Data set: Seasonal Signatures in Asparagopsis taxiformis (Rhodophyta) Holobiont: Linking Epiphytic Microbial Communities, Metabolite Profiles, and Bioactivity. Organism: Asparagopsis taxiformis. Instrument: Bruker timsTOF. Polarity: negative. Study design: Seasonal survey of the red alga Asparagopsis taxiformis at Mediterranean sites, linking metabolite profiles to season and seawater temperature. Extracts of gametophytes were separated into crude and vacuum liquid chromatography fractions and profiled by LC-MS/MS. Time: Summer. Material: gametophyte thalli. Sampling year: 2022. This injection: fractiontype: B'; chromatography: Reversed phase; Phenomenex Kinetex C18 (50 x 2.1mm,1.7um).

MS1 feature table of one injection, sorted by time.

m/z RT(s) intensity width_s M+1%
764.9217 450 2.5e3 7 -
334.7577 450 2.1e3 5 -
278.8302 453 2.4e3 11 -
440.6631 453 1.9e3 4 -
282.8269 454 2.7e3 7 -
352.8633 456 1.6e3 63 -
569.6230 457 1.8e3 4 -
286.8914 457 1.7e3 74 -
134.9734 457 1.3e3 11 -
210.8883 457 1.1e3 5 -
297.2442 459 2.7e3 13 -
194.9061 459 1.6e3 6 -
782.9471 462 1.6e3 7 -
780.9442 463 1.7e3 13 -
321.2111 464 2.9e3 4 -
786.8980 464 2.7e3 19 -
184.8231 464 2.0e3 20 -
180.8274 464 2.0e3 22 -
136.8777 464 1.7e3 61 -
770.8702 465 2.5e3 10 -
784.8885 465 2.5e3 19 -
782.8848 465 1.7e3 14 -
702.9582 465 1.4e3 13 -
788.8962 465 1.2e3 4 -
299.2020 467 3.1e3 5 -
144.9649 467 1.5e3 25 -
186.8610 469 1.4e3 13 -
263.1659 470 3.1e3 4 -
334.7269 473 1.3e3 7 -
704.9747 475 2.7e3 12 -
740.9506 475 2.7e3 13 -
742.9497 475 2.6e3 10 -
706.9741 475 2.3e3 9 -
764.9954 475 2.0e3 15 -
788.8986 475 1.4e3 7 -
246.8987 480 2.0e3 107 -
181.0875 480 1.9e3 10 -
489.2698 480 1.4e3 7 -
766.9369 481 3.5e3 10 -
768.9340 481 1.4e3 5 -
332.7276 481 1.3e3 13 -
429.2481 482 3.2e3 20 -
367.2137 482 2.9e3 7 -
536.7756 482 2.6e3 6 -
534.7782 483 2.8e3 4 -
373.1799 483 2.0e3 5 -
763.0616 483 1.5e3 4 -
166.8980 484 1.6e3 92 -
535.2130 484 1.4e3 12 -
410.2644 486 1.4e3 5 -
353.0346 488 2.6e3 4 -
356.9854 488 2.0e3 4 -
286.7400 490 1.3e3 7 -
454.5799 492 2.4e3 4 -
448.5855 492 2.2e3 4 -
323.1872 492 2.1e3 14 -
455.2664 492 2.0e3 10 -
325.2751 492 1.9e3 4 -
279.2700 493 3.0e3 7 -
517.0781 494 1.8e3 5 -
778.9362 495 1.5e3 6 -
323.2598 496 3.2e3 5 -
708.9882 496 1.4e3 6 -
706.9917 497 1.8e3 14 -
740.9682 497 1.1e3 7 -
505.3542 498 2.6e3 5 -
742.9678 498 2.3e3 12 -
767.0110 498 2.1e3 8 -
744.9642 498 2.1e3 14 -
740.9358 498 1.7e3 23 -
738.9346 498 1.5e3 12 -
784.9177 498 1.4e3 7 -
156.9554 498 1.1e3 13 -
443.1423 500 2.4e3 40 -
746.9531 501 1.3e3 10 -
423.2761 502 1.6e3 7 -
433.3327 503 2.0e3 5 -
796.9471 503 1.4e3 15 -
764.9388 504 2.0e3 13 -
798.9150 504 1.6e3 17 -
766.9390 504 1.4e3 8 -
844.8665 504 1.2e3 7 -
485.0745 505 3.1e3 6 -
116.9727 505 1.8e3 8 -
762.9384 505 1.7e3 20 -
210.8879 507 1.1e3 7 -
782.8899 508 3.2e3 30 -
784.8858 508 2.7e3 41 -
433.6869 508 2.5e3 4 -
688.9616 508 1.5e3 22 -
760.9713 508 1.5e3 14 -
686.9530 508 1.3e3 20 -
469.2398 509 2.6e3 57 -
816.9051 509 2.1e3 31 -
716.9378 509 1.3e3 9 -
635.0284 509 1.1e3 10 -
892.8378 510 1.6e3 18 -
160.8433 510 1.5e3 7 -
637.0246 510 1.4e3 17 -
323.2600 511 3.2e3 5 -
134.9733 511 2.5e3 72 -
844.8491 511 1.8e3 16 -
718.9326 511 1.5e3 11 -
686.9432 511 1.4e3 7 -
848.8134 512 1.7e3 18 -
812.8407 512 1.5e3 28 -
814.9133 512 1.4e3 11 -
810.9255 513 2.0e3 30 -
846.8440 513 1.6e3 15 -
850.8141 513 1.6e3 14 -
720.9256 513 1.5e3 9 -
722.9251 513 1.1e3 8 -
754.9088 514 1.8e3 16 -
734.9458 514 1.6e3 21 -
698.9704 514 1.4e3 15 -
765.9279 514 1.2e3 12 -
858.8270 516 2.4e3 35 -
343.2682 516 1.7e3 28 -
430.2505 516 1.7e3 66 -
700.9703 516 1.5e3 14 -
766.8897 517 2.5e3 20 -
896.8019 517 2.4e3 24 -
433.3327 517 2.2e3 5 -
894.8035 517 2.1e3 18 -
736.9441 517 1.7e3 24 -
898.7984 517 1.2e3 13 -
640.9775 518 3.0e3 17 -
642.9791 518 1.7e3 21 -
780.9108 518 1.5e3 6 -
746.9282 518 1.4e3 16 -
744.9290 518 1.4e3 17 -
801.9027 518 1.3e3 12 -
812.9161 518 1.3e3 14 -
824.9433 518 1.2e3 11 -
864.8086 518 1.1e3 10 -
802.8940 519 3.0e3 20 -
638.9779 519 1.8e3 20 -
852.8529 519 1.4e3 12 -
210.8878 519 1.2e3 11 -
802.8641 520 2.4e3 11 -
118.9268 520 1.8e3 100 -
293.2120 520 1.5e3 6 -
818.8630 522 3.0e3 21 -
557.1696 522 2.3e3 21 -
555.1734 522 1.8e3 9 -
365.2195 522 1.4e3 18 -
912.8297 522 1.3e3 7 -
465.3102 523 2.0e3 23 -
750.8956 523 1.5e3 16 -
894.7759 523 1.4e3 9 -
327.1800 523 1.4e3 13 -
860.8268 524 2.7e3 39 -
814.8782 524 2.4e3 25 -
136.8778 525 2.7e3 45 -
850.8505 525 1.6e3 14 -
874.8528 525 1.1e3 8 -
802.9259 526 2.3e3 9 -
876.8560 526 1.2e3 7 -
138.8754 528 3.4e3 63 -
712.9698 528 1.9e3 17 -
800.9279 528 1.7e3 12 -
796.8998 528 1.5e3 29 -
567.2007 528 1.4e3 8 -
341.2697 529 2.3e3 6 -
818.9220 529 2.3e3 18 -
154.9476 529 1.8e3 56 -
369.2812 529 1.2e3 33 -
702.9953 529 1.2e3 9 -
414.3229 530 2.8e3 8 -
748.8801 530 1.7e3 25 -
746.9416 530 1.6e3 37 -
637.0438 530 1.4e3 13 -
780.9521 530 1.1e3 10 -
429.3396 532 3.3e3 5 -
457.3324 532 3.0e3 5 -
750.8830 532 2.7e3 14 -
802.8518 532 2.7e3 15 -
756.9230 532 2.6e3 17 -
786.8534 532 2.5e3 24 -
489.2687 532 2.3e3 67 -
748.9441 532 1.9e3 14 -
718.9507 532 1.8e3 22 -
758.9211 532 1.6e3 13 -
916.7791 532 1.5e3 9 -
762.9820 532 1.4e3 10 -
958.8195 532 1.2e3 8 -
720.9478 533 2.1e3 26 -
764.9541 533 2.0e3 22 -
710.9673 533 1.8e3 31 -
754.9146 534 1.8e3 14 -
229.1452 534 1.6e3 5 -
778.9021 534 1.6e3 16 -
639.0417 534 1.5e3 15 -
722.9421 534 1.3e3 12 -
451.2338 535 1.8e3 5 -
800.8569 535 1.7e3 14 -
826.9574 535 1.4e3 15 -
852.8292 535 1.1e3 13 -
848.8377 535 1.0e3 12 -
802.9123 537 3.3e3 15 -
